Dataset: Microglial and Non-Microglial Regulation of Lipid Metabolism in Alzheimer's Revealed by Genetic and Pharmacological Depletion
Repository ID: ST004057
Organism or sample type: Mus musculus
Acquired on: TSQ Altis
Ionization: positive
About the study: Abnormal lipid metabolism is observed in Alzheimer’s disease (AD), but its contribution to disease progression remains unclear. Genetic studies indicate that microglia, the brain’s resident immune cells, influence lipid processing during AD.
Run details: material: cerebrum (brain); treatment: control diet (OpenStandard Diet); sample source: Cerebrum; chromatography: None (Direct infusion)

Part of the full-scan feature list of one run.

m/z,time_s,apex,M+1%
924.2,88,2.0e5,-
629.9,88,1.7e5,-
616.0,88,1.6e5,-
638.9,88,1.3e5,-
879.1,89,2.5e5,-
998.9,89,2.5e5,-
917.0,89,2.5e5,-
996.8,89,2.1e5,-
903.1,89,2.0e5,-
643.0,89,1.5e5,-
866.2,90,2.3e5,-
894.9,90,2.1e5,-
991.6,90,2.1e5,-
976.2,90,1.9e5,-
899.6,91,5.0e5,-
688.8,91,2.9e5,-
919.7,91,2.6e5,-
654.9,91,2.1e5,-
686.7,91,2.0e5,-
925.3,91,1.9e5,-
876.2,91,2.9e5,-
904.3,91,2.7e5,-
973.2,91,2.4e5,-
978.0,91,2.3e5,-
665.2,91,1.4e5,-
862.9,92,2.5e5,-
985.2,92,2.5e5,-
982.5,92,2.4e5,-
980.1,92,2.3e5,-
860.2,93,3.2e5,-
749.9,93,2.8e5,-
877.8,93,2.6e5,-
979.5,93,2.5e5,-
989.0,93,2.5e5,-
705.9,93,2.4e5,-
631.2,93,2.2e5,-
644.4,93,1.3e5,-
961.8,94,2.5e5,-
718.9,94,2.1e5,-
615.1,94,2.0e5,-
939.2,94,1.8e5,-
941.1,94,1.8e5,-
607.6,94,1.5e5,-
906.7,95,3.8e5,-
993.7,95,3.1e5,-
879.6,95,3.0e5,-
895.7,95,2.7e5,-
668.8,95,2.1e5,-
648.1,95,1.9e5,-
867.8,95,3.7e5,-
654.1,95,2.2e5,-
713.3,95,2.1e5,-
957.6,95,1.9e5,-
660.7,95,1.7e5,-
603.0,95,1.5e5,-
864.8,96,3.7e5,-
884.2,96,3.1e5,-
970.6,96,3.0e5,-
995.0,96,3.0e5,92
910.3,96,2.5e5,-
656.7,96,1.9e5,-
687.5,97,3.3e5,-
827.1,97,3.3e5,-
971.4,97,3.0e5,-
870.2,97,2.9e5,-
893.1,97,2.6e5,-
912.1,97,2.4e5,-
989.3,97,2.1e5,-
918.4,98,2.8e5,64
630.1,98,2.3e5,-
859.1,98,2.2e5,-
987.0,98,2.2e5,-
958.8,98,2.1e5,-
601.9,98,2.0e5,-
663.8,98,1.7e5,-
625.8,98,1.5e5,-
730.2,99,5.6e5,-
943.9,99,2.4e5,-
605.2,99,2.2e5,-
907.0,99,2.1e5,-
639.0,99,1.8e5,-
932.8,99,2.3e5,-
750.8,100,3.8e5,-
896.1,100,2.7e5,-
892.2,100,2.6e5,-
943.0,100,2.4e5,-
929.1,100,2.3e5,-
953.6,100,2.3e5,-
660.0,100,1.6e5,-
879.1,101,3.8e5,-
881.0,101,2.6e5,-
913.2,101,2.3e5,-
647.1,101,2.1e5,-
996.4,101,2.1e5,-
609.1,101,2.1e5,-
960.9,101,2.0e5,-
927.7,101,2.0e5,-
657.2,101,1.7e5,-
890.9,102,3.0e5,-
931.9,102,2.4e5,-
873.9,102,2.3e5,-
926.7,102,2.0e5,-
988.3,102,1.9e5,-
626.3,102,1.6e5,-
610.4,102,1.4e5,-
902.9,103,2.6e5,-
964.0,103,2.3e5,-
976.2,103,2.0e5,-
995.5,103,2.0e5,-
600.9,103,1.9e5,-
611.1,103,1.7e5,-
920.1,103,1.7e5,-
875.7,103,2.6e5,-
863.1,103,2.5e5,-
950.3,103,2.1e5,-
947.1,103,2.0e5,-
913.6,104,3.4e5,-
903.8,104,3.1e5,81
688.8,104,3.0e5,-
729.0,104,2.9e5,-
883.6,104,2.7e5,-
894.7,104,2.7e5,-
612.8,104,1.3e5,-
718.2,105,2.9e5,-
928.2,105,2.7e5,-
969.3,105,2.4e5,-
906.2,105,2.3e5,-
962.0,105,2.3e5,-
907.6,105,2.2e5,-
658.8,105,1.7e5,-
748.8,106,7.7e5,-
704.0,106,3.1e5,-
703.2,106,2.8e5,-
988.6,106,2.4e5,-
925.4,106,2.1e5,-
685.6,106,1.9e5,-
606.2,106,1.6e5,-
628.2,106,1.6e5,-
974.7,107,2.4e5,-
948.0,107,2.4e5,-
973.6,107,2.2e5,-
972.3,107,2.1e5,-
616.5,107,2.1e5,-
922.7,107,2.5e5,-
886.0,107,2.4e5,-
825.0,107,2.2e5,-
889.9,107,1.5e5,-
993.3,108,2.3e5,-
894.0,108,2.3e5,-
992.2,110,2.3e5,-
965.4,111,1.7e5,-
846.1,111,3.3e5,-
717.1,111,3.2e5,-
967.2,111,2.2e5,-
891.9,111,2.1e5,-
642.4,111,1.7e5,-
617.0,111,1.6e5,-
644.1,111,1.3e5,-
665.9,111,1.2e5,-
920.6,112,2.5e5,-
949.9,112,2.4e5,-
634.3,112,1.9e5,-
638.6,112,1.4e5,-
877.8,113,2.7e5,-
882.3,113,2.4e5,-
616.2,113,1.9e5,-
830.3,114,4.4e5,-
988.2,114,2.5e5,-
601.9,114,1.8e5,-
635.8,114,1.4e5,-
652.1,114,1.2e5,-
872.9,115,2.8e5,-
922.4,115,2.5e5,-
978.4,115,2.4e5,-
995.4,115,2.3e5,-
702.7,115,2.1e5,-
